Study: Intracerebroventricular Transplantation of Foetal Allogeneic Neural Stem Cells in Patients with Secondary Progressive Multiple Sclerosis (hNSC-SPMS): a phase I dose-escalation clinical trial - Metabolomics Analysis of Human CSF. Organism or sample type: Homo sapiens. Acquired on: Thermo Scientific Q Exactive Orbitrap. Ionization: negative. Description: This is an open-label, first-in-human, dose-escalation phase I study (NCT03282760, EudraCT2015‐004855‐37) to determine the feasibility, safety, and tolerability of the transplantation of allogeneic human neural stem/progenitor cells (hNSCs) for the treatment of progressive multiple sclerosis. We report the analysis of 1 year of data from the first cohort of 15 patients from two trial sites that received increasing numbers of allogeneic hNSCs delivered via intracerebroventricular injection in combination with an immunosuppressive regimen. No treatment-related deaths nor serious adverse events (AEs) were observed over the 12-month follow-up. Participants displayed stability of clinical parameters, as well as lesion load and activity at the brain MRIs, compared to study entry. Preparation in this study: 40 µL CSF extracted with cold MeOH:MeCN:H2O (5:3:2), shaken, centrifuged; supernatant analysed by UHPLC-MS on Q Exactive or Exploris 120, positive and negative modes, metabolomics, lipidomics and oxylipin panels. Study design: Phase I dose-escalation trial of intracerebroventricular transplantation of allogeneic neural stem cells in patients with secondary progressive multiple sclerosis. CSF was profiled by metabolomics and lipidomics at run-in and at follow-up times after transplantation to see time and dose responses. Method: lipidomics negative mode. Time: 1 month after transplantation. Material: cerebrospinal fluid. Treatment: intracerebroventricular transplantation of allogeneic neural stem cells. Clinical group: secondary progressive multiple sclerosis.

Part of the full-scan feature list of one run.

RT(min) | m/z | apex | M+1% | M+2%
3.36 | 236.992 | 8.1e4 | - | -
3.36 | 790.563 | 7.7e4 | 51 | -
3.36 | 918.221 | 1.4e4 | - | -
3.37 | 1042.245 | 6.5e4 | - | -
3.37 | 993.174 | 2.9e4 | 80 | 63
3.37 | 898.151 | 1.9e4 | - | -
3.37 | 219.114 | 1.8e4 | - | -
3.37 | 165.102 | 1.7e4 | - | -
3.37 | 933.130 | 1.3e4 | - | -
3.37 | 1085.131 | 1.2e4 | - | -
3.38 | 1025.254 | 9.2e4 | 102 | 93
3.38 | 802.562 | 8.8e4 | 53 | -
3.38 | 1043.245 | 7.3e4 | 81 | 49
3.38 | 1017.224 | 5.3e4 | 72 | 61
3.38 | 1015.226 | 4.3e4 | 101 | -
3.38 | 866.591 | 3.8e4 | 59 | -
3.38 | 819.552 | 3.5e4 | - | -
3.38 | 649.553 | 3.3e4 | - | -
3.38 | 792.533 | 2.9e4 | 69 | -
3.38 | 1117.212 | 2.2e4 | - | -
3.38 | 750.134 | 2.1e4 | - | -
3.38 | 715.053 | 1.6e4 | - | -
3.38 | 194.981 | 1.5e4 | - | -
3.39 | 188.971 | 2.7e4 | - | -
3.39 | 647.130 | 1.3e4 | - | -
3.40 | 842.591 | 8.7e4 | 47 | -
3.40 | 828.576 | 4.4e4 | 73 | -
3.40 | 645.131 | 2.4e4 | - | -
3.40 | 845.567 | 2.3e4 | - | -
3.40 | 819.157 | 2.0e4 | - | -
3.40 | 1116.212 | 2.2e4 | - | -
3.40 | 202.098 | 1.3e4 | - | -
3.41 | 968.193 | 2.8e4 | - | -
3.41 | 983.208 | 2.3e4 | 94 | 96
3.41 | 670.121 | 1.7e4 | - | -
3.41 | 208.961 | 1.6e4 | - | -
3.41 | 1043.175 | 1.2e4 | - | -
3.41 | 367.358 | 8.3e4 | - | -
3.41 | 824.581 | 2.6e4 | - | -
3.41 | 746.514 | 2.0e4 | - | -
3.41 | 220.109 | 1.4e4 | - | -
3.41 | 1177.180 | 1.2e4 | - | -
3.41 | 226.108 | 1.1e4 | - | -
3.42 | 789.615 | 6.5e4 | 43 | -
3.42 | 775.599 | 4.2e4 | 43 | -
3.42 | 418.326 | 1.9e4 | - | -
3.42 | 722.514 | 1.9e4 | - | -
3.42 | 387.027 | 1.5e4 | - | -
3.43 | 794.549 | 1.1e5 | 56 | 41
3.43 | 792.577 | 7.1e4 | 56 | -
3.43 | 778.561 | 4.6e4 | 47 | -
3.43 | 886.580 | 4.4e4 | 64 | -
3.43 | 1100.274 | 4.2e4 | 89 | 61
3.43 | 1116.264 | 3.7e4 | 111 | 96
3.43 | 1099.273 | 3.5e4 | - | -
3.43 | 1089.245 | 2.3e4 | - | -
3.43 | 872.562 | 2.2e4 | - | -
3.43 | 1092.243 | 1.9e4 | - | -
3.43 | 826.597 | 1.3e4 | - | -
3.44 | 900.596 | 3.0e4 | - | -
3.44 | 744.555 | 3.0e4 | 40 | -
3.44 | 892.609 | 2.5e4 | - | -
3.44 | 946.587 | 1.7e4 | 85 | -
3.44 | 234.125 | 1.5e4 | - | -
3.44 | 852.613 | 1.3e4 | - | -
3.45 | 202.029 | 2.5e4 | - | -
3.45 | 748.526 | 2.2e4 | - | -
3.45 | 844.563 | 1.6e4 | - | -
3.45 | 918.555 | 1.4e4 | - | -
3.45 | 844.608 | 1.2e5 | 52 | -
3.45 | 868.608 | 1.0e5 | 55 | -
3.45 | 854.593 | 5.8e4 | 68 | -
3.45 | 790.538 | 1.9e4 | - | -
3.45 | 663.569 | 1.8e4 | - | -
3.45 | 194.093 | 1.4e4 | - | -
3.45 | 173.994 | 1.1e4 | - | -
3.45 | 894.623 | 1.1e4 | - | -
3.46 | 830.593 | 7.2e4 | 66 | -
3.46 | 381.374 | 3.4e4 | - | -
3.46 | 847.583 | 2.7e4 | 58 | -
3.46 | 820.565 | 2.7e4 | - | -
3.46 | 871.583 | 2.1e4 | - | -
3.46 | 448.083 | 1.1e4 | - | -
3.47 | 392.074 | 1.3e4 | - | -
3.47 | 1173.292 | 1.9e4 | 100 | -
3.47 | 1165.262 | 1.9e4 | - | -
3.47 | 250.156 | 1.6e4 | - | -
3.48 | 856.607 | 3.0e4 | 45 | -
3.48 | 788.583 | 2.3e4 | 52 | -
3.48 | 520.104 | 1.2e4 | - | -
3.49 | 802.598 | 4.3e4 | 47 | -
3.49 | 774.545 | 4.2e4 | 50 | -
3.49 | 870.623 | 3.8e4 | 70 | -
3.49 | 1190.284 | 2.3e4 | 94 | 104
3.49 | 511.359 | 2.0e4 | - | -
3.49 | 253.156 | 1.2e4 | - | -
3.49 | 700.530 | 1.1e4 | - | -
3.49 | 195.077 | 1.0e4 | - | -
3.50 | 804.613 | 3.0e4 | - | -
3.50 | 261.146 | 1.8e4 | - | -
3.50 | 790.595 | 1.6e4 | - | -
3.50 | 267.172 | 1.4e4 | - | -
3.50 | 204.026 | 1.0e4 | - | -
3.50 | 257.176 | 8.6e3 | - | -
3.50 | 750.545 | 3.8e4 | 40 | -
3.50 | 171.113 | 3.2e4 | - | -
3.50 | 395.390 | 2.3e4 | - | -
3.50 | 817.646 | 1.8e4 | - | -
3.50 | 969.191 | 1.6e4 | - | -
3.50 | 200.129 | 1.5e4 | - | -
3.50 | 231.143 | 1.3e4 | - | -
3.50 | 205.098 | 1.1e4 | - | -
3.50 | 267.136 | 9.9e3 | - | -
3.51 | 843.661 | 5.1e4 | 41 | -
3.51 | 832.609 | 5.0e4 | 59 | -
3.51 | 829.646 | 2.6e4 | - | -
3.51 | 491.091 | 1.1e4 | - | -
3.51 | 144.998 | 1.1e4 | - | -
3.52 | 846.624 | 9.1e4 | 59 | 14
3.52 | 869.677 | 5.4e4 | 62 | -
3.52 | 855.662 | 3.0e4 | 68 | -
3.52 | 849.600 | 2.2e4 | - | -
3.52 | 1265.301 | 1.9e4 | - | -
3.52 | 823.583 | 1.5e4 | 74 | -
3.52 | 182.093 | 1.0e4 | - | -
3.52 | 182.118 | 9.1e3 | - | -
3.52 | 593.374 | 3.3e4 | - | -
3.52 | 579.358 | 1.8e4 | - | -
3.52 | 872.648 | 1.8e4 | - | -
3.52 | 206.093 | 1.2e4 | - | -
3.53 | 214.189 | 1.3e4 | - | -
3.53 | 167.044 | 1.1e4 | - | -
3.54 | 125.071 | 1.3e4 | - | -
3.54 | 143.082 | 9.7e3 | - | -
3.55 | 237.993 | 1.1e4 | - | -
3.55 | 259.122 | 1.0e4 | - | -
3.55 | 202.098 | 1.0e4 | - | -
3.55 | 209.093 | 1.6e4 | - | -
3.55 | 323.221 | 1.2e4 | - | -
3.55 | 240.161 | 1.1e4 | - | -
3.55 | 224.974 | 1.0e4 | - | -
3.55 | 473.219 | 9.2e3 | - | -
3.55 | 327.193 | 8.7e3 | - | -
3.56 | 233.155 | 1.1e4 | - | -
3.57 | 171.077 | 1.2e4 | - | -
3.57 | 213.124 | 1.2e4 | - | -
3.57 | 243.053 | 9.1e3 | - | -
3.57 | 857.677 | 7.0e4 | 54 | 18
3.57 | 874.667 | 3.2e4 | 49 | -
3.57 | 845.675 | 1.6e4 | 62 | -
3.57 | 196.109 | 9.5e3 | - | -
3.58 | 871.693 | 1.1e5 | 50 | 23
3.58 | 847.649 | 2.6e4 | 75 | 46
3.58 | 351.252 | 1.1e4 | - | -
3.58 | 831.661 | 1.1e4 | - | -
3.59 | 548.425 | 1.1e4 | - | -
3.59 | 469.030 | 9.4e3 | - | -
3.60 | 135.044 | 7.3e3 | - | -
3.60 | 627.521 | 1.9e4 | - | -
3.60 | 225.186 | 1.1e4 | - | -
3.60 | 535.099 | 8.9e3 | - | -
3.60 | 167.044 | 7.1e3 | - | -
3.61 | 220.109 | 1.2e4 | - | -
3.61 | 205.159 | 8.8e3 | - | -
3.63 | 255.172 | 1.0e4 | - | -
3.63 | 184.134 | 9.5e3 | - | -
3.63 | 229.144 | 1.2e4 | - | -
3.63 | 160.097 | 1.2e4 | - | -
3.63 | 339.327 | 1.1e4 | - | -
3.63 | 232.965 | 9.2e3 | - | -
3.63 | 231.090 | 8.9e3 | - | -
3.63 | 199.097 | 8.8e3 | - | -
3.63 | 582.105 | 8.6e3 | - | -
3.63 | 237.993 | 7.9e3 | - | -
3.64 | 617.483 | 5.5e4 | 47 | 19
3.64 | 127.050 | 1.5e4 | - | -
3.64 | 257.176 | 1.0e4 | - | -
3.64 | 274.167 | 9.2e3 | - | -
3.64 | 280.167 | 9.0e3 | - | -
3.64 | 140.082 | 8.2e3 | - | -
3.64 | 155.070 | 8.2e3 | - | -
3.64 | 159.978 | 7.0e3 | - | -
3.65 | 142.086 | 1.1e4 | - | -
3.65 | 187.108 | 1.0e4 | - | -
3.65 | 779.518 | 1.0e4 | - | -
3.65 | 210.066 | 8.8e3 | - | -
3.65 | 214.189 | 8.6e3 | - | -
3.65 | 139.050 | 7.6e3 | - | -
3.65 | 161.913 | 7.7e3 | - | -
3.66 | 655.553 | 3.0e4 | 51 | -
3.66 | 464.238 | 1.0e4 | - | -
3.67 | 783.549 | 1.4e4 | - | -
3.67 | 605.447 | 1.4e4 | - | -
3.67 | 757.526 | 1.1e4 | - | -
3.67 | 719.344 | 9.3e3 | - | -
3.68 | 337.237 | 1.5e4 | - | -
3.68 | 182.118 | 9.2e3 | - | -
3.68 | 351.252 | 8.3e3 | - | -
3.68 | 279.233 | 8.0e3 | - | -
3.69 | 755.528 | 2.0e4 | 60 | -
3.69 | 473.219 | 8.8e3 | - | -
3.70 | 224.032 | 6.9e4 | - | -
3.70 | 131.070 | 9.8e3 | - | -
3.70 | 235.145 | 9.5e3 | - | -
3.70 | 782.548 | 1.9e4 | - | -
3.70 | 283.228 | 8.0e3 | - | -
3.71 | 683.584 | 2.5e4 | 42 | -
3.71 | 779.573 | 1.0e4 | - | -
3.71 | 215.129 | 9.9e3 | - | -
3.71 | 204.124 | 8.8e3 | - | -
3.71 | 392.075 | 8.4e3 | - | -
3.71 | 297.280 | 7.4e3 | - | -
3.72 | 179.071 | 8.7e3 | - | -
3.72 | 184.134 | 8.1e3 | - | -
3.72 | 199.097 | 8.0e3 | - | -
3.72 | 579.358 | 8.0e3 | - | -
3.72 | 463.198 | 7.0e3 | - | -
3.73 | 643.577 | 2.1e4 | - | -
3.73 | 214.108 | 1.0e4 | - | -
3.73 | 302.148 | 9.3e3 | - | -
3.73 | 239.202 | 7.8e3 | - | -
3.74 | 704.569 | 6.5e4 | 58 | 24
3.74 | 173.081 | 1.5e4 | - | -
3.74 | 673.564 | 1.2e4 | - | -
3.74 | 162.066 | 8.5e3 | - | -
3.74 | 701.544 | 6.5e4 | 55 | -
3.74 | 212.093 | 1.1e4 | - | -
3.74 | 397.333 | 9.5e3 | - | -
3.74 | 227.129 | 8.6e3 | - | -
3.75 | 690.582 | 1.5e4 | - | -
3.75 | 225.186 | 8.0e3 | - | -
3.76 | 501.088 | 1.1e4 | - | -
3.76 | 171.066 | 9.9e3 | - | -
3.76 | 152.936 | 8.2e3 | - | -
3.76 | 281.151 | 6.9e3 | - | -
3.77 | 678.554 | 6.5e4 | - | -
3.77 | 680.551 | 2.7e4 | - | -
3.77 | 748.549 | 1.7e4 | - | -
3.77 | 250.145 | 8.8e3 | - | -
3.77 | 202.029 | 1.4e4 | - | -
3.77 | 195.077 | 1.0e4 | - | -
3.77 | 192.102 | 9.8e3 | - | -
3.77 | 846.639 | 9.5e3 | - | -
3.77 | 468.290 | 8.9e3 | - | -
3.77 | 674.567 | 7.8e3 | - | -
3.77 | 207.088 | 7.5e3 | - | -
3.78 | 642.576 | 8.6e4 | - | -
3.78 | 761.561 | 6.7e4 | 57 | 25
3.78 | 597.100 | 1.1e4 | - | -
3.78 | 764.535 | 1.1e4 | - | -
3.78 | 155.070 | 7.7e3 | - | -
3.79 | 340.204 | 1.2e4 | - | -
3.79 | 905.658 | 1.1e4 | - | -
3.79 | 579.358 | 9.8e3 | - | -
3.79 | 527.256 | 8.7e3 | - | -
3.79 | 183.036 | 6.7e3 | - | -
3.79 | 679.548 | 5.8e4 | - | -
3.79 | 691.566 | 1.1e4 | - | -
3.79 | 738.519 | 8.0e3 | - | -
3.80 | 747.547 | 3.2e4 | - | -
3.80 | 845.638 | 1.3e4 | - | -
3.80 | 187.133 | 1.1e4 | - | -
3.80 | 503.202 | 9.2e3 | - | -
3.80 | 449.044 | 9.1e3 | - | -
3.81 | 306.200 | 8.2e3 | - | -
3.81 | 749.547 | 7.8e3 | - | -
3.82 | 292.204 | 1.2e4 | - | -
3.82 | 533.156 | 9.6e3 | - | -
3.82 | 131.070 | 8.4e3 | - | -
3.82 | 327.193 | 9.6e3 | - | -
3.82 | 359.150 | 8.0e3 | - | -
3.82 | 238.145 | 7.2e3 | - | -
3.83 | 737.518 | 1.6e4 | - | -
3.83 | 205.159 | 8.6e3 | - | -
3.83 | 255.172 | 8.1e3 | - | -
3.83 | 302.198 | 7.9e3 | - | -
3.83 | 226.120 | 7.8e3 | - | -
3.84 | 717.615 | 2.1e4 | - | -
3.84 | 245.151 | 8.8e3 | - | -
3.84 | 240.124 | 7.7e3 | - | -
3.84 | 367.359 | 1.1e4 | - | -
3.84 | 597.120 | 9.4e3 | - | -
3.84 | 147.055 | 8.3e3 | - | -
3.85 | 212.093 | 1.1e4 | - | -
3.85 | 242.140 | 1.0e4 | - | -
3.85 | 720.150 | 8.3e3 | - | -
3.85 | 192.077 | 7.4e3 | - | -
3.85 | 229.164 | 6.7e3 | - | -
3.85 | 294.183 | 6.5e3 | - | -
3.86 | 715.611 | 9.5e4 | 57 | -
3.86 | 823.647 | 1.2e4 | - | -
3.86 | 849.669 | 1.1e4 | - | -
3.86 | 279.233 | 8.7e3 | - | -
3.86 | 188.082 | 8.0e3 | - | -
3.86 | 323.221 | 8.0e3 | - | -
3.86 | 307.195 | 1.1e4 | - | -
3.86 | 175.087 | 1.0e4 | - | -
3.86 | 194.118 | 9.1e3 | - | -
3.86 | 197.118 | 8.7e3 | - | -
3.86 | 189.103 | 6.7e3 | - | -
3.87 | 831.677 | 1.3e4 | - | -
3.89 | 222.678 | 1.5e4 | - | -
3.89 | 832.678 | 1.1e4 | - | -
3.89 | 463.198 | 1.0e4 | - | -
3.89 | 343.038 | 7.6e3 | - | -
3.89 | 257.176 | 8.9e3 | - | -
3.89 | 502.209 | 7.8e3 | - | -
3.89 | 214.189 | 7.8e3 | - | -
3.89 | 199.097 | 7.6e3 | - | -
3.90 | 821.648 | 2.0e4 | 61 | -
3.90 | 906.661 | 8.9e3 | - | -
3.91 | 214.108 | 1.1e4 | - | -
3.91 | 145.086 | 1.0e4 | - | -
3.91 | 139.050 | 7.6e3 | - | -
3.91 | 146.081 | 1.2e4 | - | -
3.91 | 197.807 | 9.4e3 | - | -
3.91 | 353.200 | 8.8e3 | - | -
3.91 | 239.159 | 7.5e3 | - | -
3.92 | 848.667 | 1.6e4 | - | -
3.92 | 731.177 | 9.8e3 | - | -
3.92 | 554.347 | 8.6e3 | - | -
3.93 | 929.768 | 8.1e3 | - | -
3.93 | 265.156 | 7.0e3 | - | -
3.94 | 846.694 | 8.7e3 | - | -
3.94 | 298.157 | 8.4e3 | - | -
3.94 | 255.172 | 8.3e3 | - | -
3.95 | 905.659 | 1.2e4 | - | -
3.95 | 567.297 | 1.2e4 | - | -
3.95 | 478.294 | 9.9e3 | - | -
3.95 | 585.286 | 9.8e3 | - | -
3.95 | 306.201 | 9.3e3 | - | -
3.95 | 479.256 | 8.9e3 | - | -
3.95 | 385.173 | 8.2e3 | - | -
3.95 | 220.109 | 7.8e3 | - | -
3.95 | 773.635 | 1.8e4 | 71 | -
3.95 | 455.166 | 9.3e3 | - | -
3.95 | 235.145 | 9.2e3 | - | -
3.95 | 286.203 | 9.0e3 | - | -
3.95 | 207.087 | 7.1e3 | - | -
3.96 | 146.024 | 7.3e3 | - | -
3.97 | 144.066 | 2.7e4 | - | -
3.97 | 859.708 | 1.7e4 | - | -
3.97 | 126.055 | 1.1e4 | - | -
3.97 | 956.862 | 1.1e4 | - | -
3.97 | 1097.956 | 1.0e4 | - | -
3.97 | 1017.857 | 8.2e3 | - | -
3.97 | 667.142 | 7.2e3 | - | -
3.97 | 535.408 | 1.3e4 | - | -
3.97 | 448.083 | 1.1e4 | - | -
3.97 | 845.692 | 1.1e4 | - | -
3.97 | 439.153 | 9.7e3 | - | -
3.97 | 215.129 | 8.9e3 | - | -
3.97 | 683.173 | 8.8e3 | - | -
3.97 | 1013.879 | 8.4e3 | - | -
3.98 | 202.029 | 1.6e4 | - | -
3.98 | 860.710 | 1.6e4 | - | -
3.98 | 300.044 | 1.1e4 | - | -
3.98 | 445.240 | 1.0e4 | - | -
3.98 | 339.327 | 9.4e3 | - | -
3.98 | 174.001 | 9.2e3 | - | -
3.98 | 231.090 | 9.0e3 | - | -
3.98 | 161.071 | 8.9e3 | - | -
3.98 | 181.952 | 8.7e3 | - | -
3.98 | 197.118 | 8.7e3 | - | -
3.99 | 990.838 | 9.0e3 | - | -
3.99 | 279.164 | 7.5e3 | - | -
3.99 | 297.280 | 7.0e3 | - | -
3.99 | 147.055 | 6.8e3 | - | -
3.99 | 243.197 | 9.0e3 | - | -
3.99 | 187.133 | 8.1e3 | - | -
4.00 | 159.077 | 1.7e4 | - | -
4.00 | 468.289 | 9.8e3 | - | -
4.00 | 238.145 | 7.3e3 | - | -
4.01 | 505.052 | 9.3e3 | - | -
4.01 | 232.975 | 7.6e3 | - | -
4.02 | 196.109 | 9.2e3 | - | -
4.02 | 243.160 | 6.4e3 | - | -
4.02 | 534.355 | 1.4e4 | - | -
4.02 | 306.201 | 9.4e3 | - | -
4.02 | 279.172 | 9.2e3 | - | -
4.02 | 721.148 | 7.1e3 | - | -
4.03 | 135.055 | 1.1e4 | - | -
4.03 | 497.168 | 1.1e4 | - | -
4.03 | 187.108 | 1.1e4 | - | -
4.03 | 179.056 | 9.2e3 | - | -
4.03 | 202.098 | 8.0e3 | - | -
4.03 | 449.295 | 7.1e3 | - | -
4.04 | 217.119 | 1.8e4 | - | -
4.04 | 184.134 | 7.9e3 | - | -
4.04 | 153.022 | 6.7e3 | - | -
4.04 | 254.221 | 6.6e3 | - | -
4.05 | 225.186 | 9.8e3 | - | -
4.05 | 171.888 | 8.6e3 | - | -
4.05 | 265.156 | 8.5e3 | - | -
4.05 | 155.070 | 6.5e3 | - | -
4.05 | 194.093 | 1.1e4 | - | -
4.05 | 274.167 | 9.9e3 | - | -
4.05 | 183.037 | 9.8e3 | - | -
4.05 | 239.159 | 7.1e3 | - | -
4.05 | 438.830 | 6.3e3 | - | -
